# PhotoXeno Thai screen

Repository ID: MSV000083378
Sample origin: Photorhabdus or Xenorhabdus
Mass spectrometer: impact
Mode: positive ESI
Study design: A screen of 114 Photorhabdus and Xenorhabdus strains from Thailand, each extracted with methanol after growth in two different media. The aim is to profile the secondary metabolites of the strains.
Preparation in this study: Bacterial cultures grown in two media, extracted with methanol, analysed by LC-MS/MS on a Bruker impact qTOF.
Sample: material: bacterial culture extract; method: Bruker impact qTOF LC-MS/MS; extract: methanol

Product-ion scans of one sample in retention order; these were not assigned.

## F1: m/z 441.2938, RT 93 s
158.965 / 20
226.952 / 20
236.032 / 52
237.034 / 7
249.061 / 100
250.065 / 18
315.158 / 7
385.034 / 5
441.297 / 78

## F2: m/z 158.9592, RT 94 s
103.054 / 9
105.068 / 12
115.053 / 88
116.050 / 11
117.056 / 100
118.061 / 13
119.059 / 4
127.056 / 4
130.064 / 93
131.069 / 14
132.080 / 53
133.083 / 6
140.048 / 10
141.058 / 5
142.066 / 28
143.072 / 9
157.076 / 4

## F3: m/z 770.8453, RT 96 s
227.080 / 37
249.061 / 100
250.064 / 13
385.037 / 9
462.100 / 6
475.131 / 20
476.132 / 8
543.119 / 16
701.205 / 47
701.285 / 5
702.205 / 22
703.210 / 5

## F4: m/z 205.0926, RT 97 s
115.053 / 34
116.058 / 4
117.056 / 23
118.064 / 100
119.067 / 8
130.064 / 18
132.080 / 23
142.065 / 18
143.072 / 37
144.080 / 29
146.059 / 67
147.063 / 7
159.092 / 9
170.060 / 10
188.071 / 10

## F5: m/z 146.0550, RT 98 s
103.053 / 11
104.050 / 9
115.053 / 47
116.055 / 12
117.056 / 100
118.065 / 88
119.066 / 5
127.052 / 7
129.054 / 7
140.048 / 6
142.064 / 13
143.072 / 26
144.079 / 36
146.058 / 6

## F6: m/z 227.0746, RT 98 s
96.005 / 30
107.058 / 26
111.052 / 15
112.074 / 21
116.070 / 100
118.066 / 22
120.066 / 16
120.081 / 23
123.042 / 19
125.068 / 15
127.023 / 13
129.069 / 18
132.076 / 12
134.955 / 15
135.092 / 17
142.064 / 14
143.072 / 31
147.076 / 12
147.095 / 15
150.076 / 16
153.104 / 24
161.107 / 47
162.112 / 15
166.064 / 12
181.100 / 22
202.082 / 24
209.116 / 13
227.078 / 16

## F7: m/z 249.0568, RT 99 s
97.098 / 6
98.060 / 18
101.023 / 7
103.052 / 8
116.050 / 7
117.987 / 16
118.064 / 9
118.996 / 21
120.079 / 16
126.948 / 11
128.057 / 9
131.079 / 7
132.043 / 10
134.059 / 18
143.071 / 6
144.078 / 6
145.965 / 11
146.060 / 15
151.049 / 6
153.070 / 7
154.072 / 12
156.077 / 9
172.099 / 6
203.084 / 7
209.065 / 8
215.085 / 7
247.125 / 8
249.060 / 100

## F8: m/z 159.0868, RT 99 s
103.053 / 22
105.043 / 6
105.068 / 10
106.991 / 5
115.053 / 58
116.053 / 12
116.976 / 5
117.056 / 100
118.062 / 17
127.053 / 4
130.064 / 82
131.071 / 7
132.080 / 75
133.083 / 7
135.064 / 5
135.091 / 4
142.070 / 10
143.073 / 10
159.091 / 13

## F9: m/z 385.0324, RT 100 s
97.064 / 4
98.059 / 5
102.126 / 8
108.044 / 10
120.080 / 6
126.055 / 4
129.103 / 6
146.059 / 7
155.081 / 4
159.075 / 5
166.086 / 6
173.128 / 4
188.071 / 10
205.100 / 4
249.061 / 100
250.064 / 10
251.071 / 5
301.117 / 12
304.104 / 6

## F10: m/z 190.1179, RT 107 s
98.058 / 93
99.063 / 4
102.055 / 18
103.053 / 10
104.051 / 65
105.068 / 5
115.054 / 32
116.057 / 7
117.057 / 22
117.069 / 12
118.064 / 100
119.070 / 12
120.079 / 5
130.065 / 6
133.031 / 36
142.064 / 23
143.072 / 47
144.065 / 24
144.079 / 23
146.059 / 24
150.058 / 13
163.089 / 6
164.108 / 6

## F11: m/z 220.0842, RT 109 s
96.939 / 6
100.930 / 7
101.002 / 8
103.053 / 11
104.929 / 8
117.934 / 7
118.881 / 6
118.924 / 10
119.048 / 20
120.080 / 16
124.023 / 7
129.104 / 6
130.063 / 10
132.076 / 6
134.096 / 26
134.956 / 26
135.090 / 8
136.076 / 14
143.045 / 7
148.112 / 8
156.077 / 8
178.074 / 10
189.070 / 34
190.077 / 16
191.085 / 100
192.091 / 22
202.079 / 9
205.090 / 6

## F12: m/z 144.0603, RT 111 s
96.009 / 10
97.969 / 28
98.059 / 100
99.062 / 10
100.931 / 12
101.018 / 17
102.022 / 9
103.053 / 26
105.043 / 23
105.068 / 12
106.054 / 21
113.029 / 6
116.053 / 15
117.056 / 21
117.074 / 10
118.063 / 27
119.999 / 8
126.057 / 7
127.995 / 17
131.048 / 19
141.096 / 15
142.064 / 10

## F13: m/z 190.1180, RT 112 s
98.059 / 100
99.064 / 5
102.054 / 15
104.052 / 75
105.054 / 6
115.053 / 23
117.056 / 8
118.064 / 31
119.071 / 14
133.031 / 50
135.027 / 4
142.064 / 6
143.072 / 18
144.065 / 30
146.059 / 8
150.058 / 13
163.087 / 6
164.107 / 5

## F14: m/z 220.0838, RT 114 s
103.053 / 10
110.070 / 8
112.088 / 7
115.051 / 11
119.049 / 7
120.077 / 10
121.079 / 8
132.042 / 10
133.077 / 7
134.096 / 11
134.956 / 39
136.974 / 9
142.040 / 10
142.940 / 7
145.096 / 7
146.059 / 11
147.089 / 7
148.035 / 6
155.060 / 8
161.071 / 7
166.077 / 9
189.069 / 37
190.076 / 22
191.085 / 100
192.091 / 46
192.114 / 8
193.097 / 11
203.086 / 9

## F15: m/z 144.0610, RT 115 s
97.967 / 9
98.062 / 11
99.053 / 14
99.064 / 11
102.050 / 14
103.000 / 14
103.052 / 100
113.965 / 12
115.054 / 28
116.047 / 18
117.059 / 18
118.064 / 21
119.087 / 8
128.047 / 14
128.965 / 6
129.045 / 15
134.977 / 17

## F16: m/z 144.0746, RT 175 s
95.049 / 17
98.974 / 4
101.924 / 6
102.033 / 6
102.950 / 6
103.053 / 64
104.056 / 12
105.042 / 11
105.054 / 8
114.044 / 7
115.053 / 100
116.058 / 20
116.987 / 9
117.057 / 39
118.062 / 9
118.928 / 5
118.941 / 7
123.987 / 10
126.045 / 8
127.053 / 40
128.057 / 25
128.966 / 6
129.057 / 28
130.039 / 6
138.089 / 6
140.048 / 8
141.061 / 8
142.064 / 39

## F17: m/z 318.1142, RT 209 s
101.105 / 14
103.052 / 19
105.069 / 12
108.044 / 14
110.071 / 60
116.068 / 18
119.060 / 14
120.080 / 51
121.080 / 12
127.086 / 16
129.102 / 100
130.065 / 18
134.956 / 13
135.087 / 14
136.077 / 15
151.122 / 37
159.079 / 14
162.975 / 25
168.115 / 13
173.094 / 16
185.102 / 13
186.124 / 19
189.076 / 13
209.090 / 14
213.085 / 16
225.121 / 15
233.089 / 13
255.042 / 12

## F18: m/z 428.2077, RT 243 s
110.070 / 16
116.070 / 21
120.079 / 11
136.075 / 67
148.061 / 10
157.134 / 47
171.112 / 29
185.128 / 49
185.165 / 11
193.097 / 28
199.108 / 27
213.160 / 19
219.135 / 12
221.092 / 10
227.114 / 11
229.157 / 37
263.140 / 27
264.124 / 17
278.114 / 18
326.208 / 20
341.150 / 32
389.172 / 80
390.176 / 27
407.181 / 49
408.184 / 16
425.192 / 49
426.197 / 29
428.212 / 100

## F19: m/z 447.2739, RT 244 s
110.071 / 4
120.080 / 10
129.102 / 20
147.112 / 5
156.101 / 8
157.097 / 4
169.133 / 34
171.112 / 4
197.128 / 18
198.132 / 4
201.123 / 100
202.129 / 7
215.139 / 6
226.156 / 22
229.118 / 16
229.154 / 27
230.158 / 9
233.152 / 8
244.166 / 29
261.142 / 5
263.140 / 4
279.134 / 8
333.221 / 88
333.722 / 29
334.222 / 6
336.155 / 5
445.242 / 4
447.278 / 32

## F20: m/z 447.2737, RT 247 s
120.079 / 5
129.102 / 17
156.102 / 6
169.134 / 37
197.128 / 20
201.123 / 97
202.126 / 9
215.138 / 5
226.155 / 31
227.158 / 5
229.118 / 16
229.154 / 19
230.158 / 6
244.165 / 34
333.221 / 100
333.723 / 40
334.223 / 11
447.278 / 37

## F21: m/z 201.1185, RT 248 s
96.080 / 5
98.057 / 4
103.053 / 5
106.992 / 4
115.054 / 15
116.060 / 5
117.056 / 4
117.934 / 5
118.064 / 13
119.034 / 35
124.112 / 6
125.070 / 4
130.065 / 6
136.061 / 100
142.066 / 11
143.073 / 19
144.044 / 16
144.080 / 7
145.052 / 6
146.058 / 4
148.060 / 21
154.074 / 7
155.059 / 4
155.083 / 4
160.075 / 20
169.133 / 4
190.082 / 6

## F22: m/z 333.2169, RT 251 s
97.027 / 13
98.059 / 4
103.052 / 9
110.070 / 22
113.069 / 4
119.035 / 11
120.080 / 17
129.102 / 38
130.063 / 7
130.085 / 6
132.080 / 6
134.957 / 8
136.061 / 100
137.068 / 7
148.061 / 17
170.061 / 5
178.944 / 6
179.964 / 6
188.069 / 7
197.129 / 6
198.092 / 6
201.122 / 13
204.124 / 8
205.063 / 9
229.157 / 4
244.128 / 4
244.163 / 11
246.098 / 4

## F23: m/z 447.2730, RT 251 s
102.053 / 9
120.080 / 16
129.101 / 24
132.101 / 9
166.086 / 7
169.134 / 33
171.112 / 7
183.149 / 23
185.164 / 19
197.128 / 27
201.123 / 90
202.129 / 9
211.144 / 13
213.160 / 7
215.138 / 8
217.083 / 7
226.155 / 21
227.158 / 7
229.119 / 29
229.154 / 20
233.150 / 16
244.165 / 29
245.167 / 7
263.140 / 23
333.221 / 100
333.722 / 34
334.223 / 12
447.277 / 38

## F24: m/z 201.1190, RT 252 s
98.059 / 24
103.053 / 22
106.993 / 13
115.054 / 61
116.976 / 21
117.069 / 17
118.063 / 48
119.034 / 36
124.108 / 17
124.965 / 19
128.060 / 17
130.065 / 21
132.081 / 26
134.973 / 15
136.061 / 67
142.040 / 24
142.067 / 32
143.072 / 88
144.044 / 58
144.077 / 14
145.051 / 45
146.059 / 40
148.058 / 16
154.072 / 17
155.058 / 17
160.076 / 100
178.078 / 16
190.078 / 16

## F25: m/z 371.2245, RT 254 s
97.027 / 17
102.052 / 23
103.053 / 18
105.032 / 23
108.043 / 13
108.079 / 13
110.071 / 36
116.069 / 21
120.080 / 100
129.053 / 15
129.102 / 98
132.100 / 13
133.085 / 68
136.077 / 17
141.102 / 15
143.115 / 13
144.080 / 19
146.060 / 19
156.077 / 24
171.112 / 14
172.088 / 14
199.011 / 27
201.124 / 46
226.154 / 17
243.086 / 20
313.152 / 20
331.130 / 16
333.670 / 19

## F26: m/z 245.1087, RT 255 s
95.022 / 24
95.059 / 7
97.965 / 6
98.058 / 19
103.053 / 29
104.058 / 9
105.037 / 5
110.071 / 16
112.968 / 7
115.052 / 5
120.080 / 100
121.082 / 14
123.004 / 8
124.071 / 6
127.990 / 11
129.101 / 5
135.089 / 6
135.980 / 6
140.985 / 6
142.062 / 5
144.078 / 6
153.891 / 6
154.072 / 13
155.082 / 8
166.086 / 7
182.074 / 6
201.138 / 8
202.080 / 6

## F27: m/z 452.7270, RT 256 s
102.054 / 6
103.054 / 6
110.070 / 44
115.048 / 4
116.069 / 5
120.080 / 100
121.083 / 11
127.049 / 4
127.084 / 6
129.101 / 20
136.076 / 9
162.091 / 5
166.086 / 9
171.112 / 7
186.088 / 5
201.123 / 4
207.114 / 9
217.097 / 7
223.107 / 6
225.099 / 6
229.156 / 6
314.149 / 6
435.216 / 5

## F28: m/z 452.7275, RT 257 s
102.054 / 8
110.070 / 16
120.080 / 100
121.084 / 10
129.102 / 10
136.075 / 8
166.087 / 10
173.128 / 7
177.103 / 4
189.124 / 5
201.124 / 8
207.113 / 18
213.159 / 5
217.096 / 8
223.108 / 7
235.108 / 11
235.144 / 6
237.090 / 5
263.140 / 11
296.136 / 7
314.145 / 16
326.673 / 4
434.722 / 5
435.731 / 4
443.723 / 7
444.224 / 6
450.237 / 11
452.731 / 17

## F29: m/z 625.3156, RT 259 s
102.053 / 40
112.085 / 27
129.101 / 51
159.077 / 80
169.134 / 26
187.071 / 39
187.108 / 36
197.130 / 27
201.121 / 18
215.139 / 18
226.156 / 29
229.118 / 29
229.152 / 28
245.118 / 19
255.147 / 18
263.139 / 42
267.109 / 24
279.134 / 35
345.135 / 18
362.167 / 18
382.257 / 33
459.703 / 18
469.204 / 21
471.301 / 19
568.355 / 82
582.220 / 24
612.268 / 18
625.319 / 100

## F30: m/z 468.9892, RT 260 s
102.054 / 36
129.100 / 17
141.065 / 31
159.077 / 80
186.129 / 10
187.071 / 49
199.180 / 17
215.139 / 11
227.174 / 23
229.155 / 36
230.159 / 10
245.112 / 50
246.146 / 51
341.230 / 10
375.673 / 15
454.170 / 10
455.246 / 30
455.781 / 10
460.485 / 13
464.491 / 27
464.739 / 25
464.992 / 10
465.209 / 14
465.238 / 11
465.269 / 14
466.218 / 11
467.251 / 13
468.992 / 100

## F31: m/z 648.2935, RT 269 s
110.071 / 26
120.079 / 7
129.100 / 13
130.050 / 8
136.075 / 54
183.149 / 23
187.108 / 100
188.111 / 9
201.123 / 10
215.101 / 56
216.103 / 7
229.155 / 14
231.100 / 9
251.102 / 26
285.120 / 19
297.138 / 9
312.118 / 7
327.165 / 8
330.131 / 64
386.180 / 7
402.210 / 10
444.184 / 10
465.199 / 13
465.234 / 9
479.184 / 8
496.216 / 9
593.268 / 83
594.271 / 18

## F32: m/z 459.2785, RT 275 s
98.058 / 34
110.072 / 9
116.069 / 11
120.080 / 8
126.055 / 40
129.102 / 13
131.071 / 8
133.085 / 100
136.076 / 8
166.087 / 7
169.131 / 10
171.113 / 5
177.111 / 35
195.113 / 15
199.105 / 5
199.180 / 9
201.123 / 10
215.139 / 14
229.119 / 6
229.155 / 18
243.134 / 8
247.111 / 28
263.139 / 57
264.140 / 10
344.162 / 6
360.191 / 39
361.195 / 13
457.244 / 25

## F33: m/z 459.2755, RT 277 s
98.059 / 14
116.069 / 5
120.081 / 6
126.054 / 18
129.101 / 11
133.085 / 100
134.090 / 9
155.081 / 5
159.090 / 4
167.119 / 6
169.134 / 4
177.113 / 21
185.164 / 4
195.112 / 7
197.127 / 5
215.137 / 6
221.138 / 4
229.119 / 6
229.155 / 8
230.161 / 4
247.109 / 14
263.138 / 26
264.141 / 6
360.191 / 23
361.196 / 5
457.241 / 9

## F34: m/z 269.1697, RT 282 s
103.055 / 20
106.064 / 46
107.072 / 35
110.070 / 86
112.087 / 27
118.923 / 20
120.080 / 100
121.064 / 20
121.082 / 17
122.084 / 26
123.055 / 18
129.069 / 16
129.101 / 22
130.065 / 17
130.085 / 15
136.039 / 15
136.074 / 16
147.092 / 54
148.099 / 23
149.106 / 23
151.000 / 20
167.084 / 18
179.116 / 19
191.121 / 18
193.097 / 25
194.990 / 18
203.107 / 17
249.160 / 45

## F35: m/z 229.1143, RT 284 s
97.967 / 53
103.054 / 40
104.052 / 51
109.074 / 32
110.073 / 26
117.936 / 22
118.942 / 29
120.081 / 27
125.069 / 58
129.069 / 32
130.063 / 48
132.083 / 30
142.043 / 23
143.932 / 26
144.080 / 31
145.939 / 34
146.061 / 27
155.061 / 66
156.077 / 28
162.999 / 27
173.107 / 23
174.993 / 30
181.098 / 66
188.070 / 22
191.082 / 24
202.078 / 100
203.086 / 25
214.149 / 24

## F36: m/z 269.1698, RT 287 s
97.968 / 28
103.054 / 19
107.009 / 20
112.084 / 23
120.079 / 56
128.107 / 18
132.078 / 14
135.091 / 54
145.015 / 11
150.949 / 12
150.999 / 12
152.070 / 17
153.068 / 14
153.995 / 13
157.107 / 17
161.069 / 23
183.080 / 15
189.045 / 12
191.118 / 11
195.114 / 20
196.089 / 14
203.154 / 100
204.158 / 22
205.093 / 14
212.994 / 11
221.109 / 12
249.161 / 64
267.111 / 30

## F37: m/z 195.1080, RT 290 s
98.058 / 25
107.010 / 21
107.048 / 20
107.059 / 12
108.079 / 22
116.975 / 9
118.064 / 14
121.074 / 82
122.082 / 9
123.005 / 9
124.110 / 15
128.062 / 9
133.076 / 8
134.082 / 28
135.044 / 21
135.091 / 77
136.099 / 100
137.106 / 15
149.106 / 91
150.114 / 66
151.122 / 20
154.074 / 38
164.105 / 8
169.134 / 10
177.102 / 15
191.086 / 14
192.092 / 12
193.170 / 11

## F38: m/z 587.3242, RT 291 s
95.048 / 6
99.043 / 31
111.043 / 20
113.059 / 5
120.079 / 10
125.059 / 9
129.054 / 9
129.101 / 12
131.069 / 8
133.085 / 100
136.075 / 11
137.058 / 5
151.095 / 9
155.070 / 33
175.095 / 8
177.111 / 27
195.122 / 7
199.097 / 9
211.143 / 7
227.174 / 6
229.154 / 25
235.106 / 7
245.112 / 9
261.134 / 9
287.147 / 6
349.187 / 7
377.147 / 6
587.325 / 16

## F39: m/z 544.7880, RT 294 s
120.080 / 40
133.085 / 100
134.089 / 8
175.097 / 4
177.112 / 40
207.112 / 10
221.139 / 11
235.108 / 9
265.165 / 5
309.191 / 4
500.267 / 5
544.791 / 24

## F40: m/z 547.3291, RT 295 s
110.070 / 16
120.080 / 64
121.084 / 6
131.070 / 7
133.085 / 100
134.089 / 5
177.112 / 30
207.112 / 15
217.096 / 6
221.139 / 5
235.107 / 5
547.330 / 4

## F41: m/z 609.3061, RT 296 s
110.069 / 7
112.086 / 8
120.080 / 5
129.102 / 7
130.050 / 3
133.086 / 4
134.088 / 3
136.074 / 3
155.080 / 4
157.109 / 3
165.059 / 2
183.151 / 6
185.165 / 3
195.115 / 3
203.119 / 3
209.134 / 4
211.143 / 7
213.121 / 3
229.154 / 6
230.121 / 2
237.136 / 4
263.140 / 3
339.253 / 3
344.139 / 2
428.461 / 3
593.412 / 2
594.394 / 4
609.309 / 100

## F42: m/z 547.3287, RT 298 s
110.070 / 9
120.080 / 43
129.102 / 5
133.085 / 100
136.075 / 7
177.112 / 30
201.125 / 4
207.113 / 11
221.138 / 5

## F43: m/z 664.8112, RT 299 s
145.061 / 13
193.083 / 12
199.142 / 9
219.132 / 12
229.153 / 9
250.105 / 14
256.141 / 11
263.136 / 9
284.139 / 12
294.191 / 8
341.158 / 17
382.154 / 9
389.088 / 31
398.702 / 12
436.185 / 12
439.211 / 11
447.228 / 11
533.234 / 44
534.236 / 13
540.265 / 9
540.770 / 9
612.294 / 12
612.791 / 11
613.302 / 9
656.314 / 15
656.808 / 17
661.403 / 8
664.814 / 100

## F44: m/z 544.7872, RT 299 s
120.065 / 7
120.080 / 54
129.102 / 8
133.085 / 100
134.088 / 13
136.074 / 13
177.112 / 34
199.144 / 20
207.111 / 9
213.161 / 7
221.137 / 17
229.118 / 8
229.155 / 19
249.125 / 9
249.160 / 42
263.141 / 9
267.134 / 39
268.138 / 16
277.154 / 28
302.150 / 11
312.227 / 24
313.229 / 11
381.220 / 8
424.225 / 9
425.306 / 12
525.267 / 8
543.282 / 11
544.789 / 20

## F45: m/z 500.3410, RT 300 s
101.069 / 16
110.070 / 16
120.080 / 48
129.101 / 41
136.074 / 22
143.116 / 23
157.133 / 23
161.093 / 13
171.112 / 27
185.127 / 40
185.166 / 21
189.123 / 15
199.180 / 90
213.159 / 15
215.139 / 21
227.175 / 100
229.155 / 18
263.137 / 31
274.178 / 27
275.176 / 13
284.194 / 13
294.180 / 13
302.152 / 13
327.034 / 18
340.261 / 30
341.258 / 13
411.296 / 19
500.345 / 33

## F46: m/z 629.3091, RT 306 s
120.081 / 9
129.101 / 4
130.066 / 4
133.084 / 5
136.076 / 7
143.117 / 4
147.112 / 5
183.113 / 4
183.153 / 4
186.122 / 4
204.135 / 6
207.113 / 3
215.139 / 5
216.121 / 6
226.154 / 3
235.113 / 4
280.990 / 3
319.165 / 3
530.295 / 3
578.951 / 4
591.294 / 6
591.798 / 3
606.303 / 4
606.796 / 5
624.309 / 4
627.321 / 12
627.349 / 5
629.314 / 100

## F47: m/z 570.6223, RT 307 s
136.076 / 6
143.117 / 100
144.122 / 6
171.113 / 84
172.116 / 6
173.128 / 18
201.123 / 14
240.135 / 13
258.145 / 40
259.148 / 5
325.223 / 5
343.235 / 11
353.218 / 13
371.228 / 9
428.250 / 4
439.709 / 6
513.925 / 13
514.259 / 11
514.593 / 6
549.752 / 16
550.253 / 9
550.757 / 6
564.624 / 11
564.957 / 10
565.291 / 5
570.625 / 90

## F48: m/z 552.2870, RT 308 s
120.080 / 73
121.083 / 7
129.101 / 10
136.076 / 7
186.121 / 11
187.106 / 35
204.134 / 20
215.103 / 53
216.107 / 8
232.128 / 9
262.120 / 18
263.102 / 7
272.160 / 14
316.166 / 7
318.181 / 20
319.160 / 11
326.171 / 17
377.148 / 9
417.249 / 9
445.243 / 26
445.746 / 12
476.216 / 15
529.298 / 79
530.301 / 25
531.301 / 9
543.779 / 10
549.304 / 11
552.291 / 100

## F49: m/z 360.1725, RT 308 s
99.043 / 9
103.053 / 8
111.044 / 7
120.082 / 10
129.102 / 9
130.062 / 12
130.084 / 6
133.084 / 6
144.080 / 9
147.076 / 6
150.998 / 11
166.995 / 7
192.095 / 6
193.096 / 7
199.180 / 16
203.084 / 11
205.100 / 21
220.089 / 42
229.155 / 5
233.071 / 6
235.113 / 15
282.121 / 5
335.160 / 10
335.656 / 6
357.168 / 25
357.669 / 23
358.170 / 7
360.176 / 100

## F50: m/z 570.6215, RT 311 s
143.117 / 100
144.121 / 7
171.113 / 76
172.116 / 5
173.128 / 13
201.123 / 9
213.122 / 6
215.159 / 4
240.133 / 11
258.145 / 22
259.149 / 8
325.222 / 9
326.208 / 5
329.182 / 6
343.234 / 8
344.179 / 4
353.221 / 15
371.229 / 10
428.250 / 7
513.924 / 11
514.259 / 13
541.334 / 5
549.750 / 18
550.254 / 9
564.620 / 8
564.956 / 10
565.293 / 6
570.626 / 98

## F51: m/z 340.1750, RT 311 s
100.052 / 1
104.052 / 1
111.042 / 1
120.080 / 2
122.066 / 2
129.100 / 1
131.001 / 1
133.086 / 6
134.955 / 3
138.033 / 1
144.077 / 4
151.122 / 2
161.001 / 1
166.092 / 2
177.112 / 2
182.060 / 1
188.104 / 2
233.066 / 1
262.126 / 1
315.157 / 3
327.100 / 3
337.169 / 26
337.672 / 14
338.170 / 3
338.674 / 1
340.178 / 100
